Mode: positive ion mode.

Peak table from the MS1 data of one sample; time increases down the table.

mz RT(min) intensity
154.990 8.13 5.6e1
182.979 8.16 4.8e1
228.200 8.21 8.0e1
141.963 8.22 7.9e1
154.993 8.24 4.4e1
111.983 8.35 4.2e1
159.970 8.35 3.7e1
186.961 8.37 1.3e2
130.970 8.38 1.2e2
139.990 8.41 3.4e1
156.977 8.41 3.8e1
171.997 8.48 3.5e1
169.983 8.62 3.9e1
156.974 8.66 3.5e1
130.011 8.68 8.8e1
111.987 8.70 4.8e1
149.960 8.84 3.4e1
149.956 8.88 3.6e1
182.980 8.90 4.0e1
154.990 8.92 6.4e1
111.986 8.92 3.5e1
790.371 8.95 1.5e2
432.238 8.95 1.0e2
409.164 8.95 7.3e1
281.107 8.95 6.2e1
405.214 8.95 6.1e1
474.248 8.96 1.4e2
267.126 8.96 1.2e2
121.068 8.96 1.1e2
466.223 8.96 9.2e1
486.097 8.96 9.1e1
405.207 8.96 7.3e1
488.259 8.96 5.0e1
102.020 8.96 4.6e1
281.105 9.06 3.7e1
169.981 9.10 3.4e1
425.135 9.12 4.2e1
184.988 9.15 4.2e1
389.193 9.16 4.2e1
159.971 9.21 3.4e1
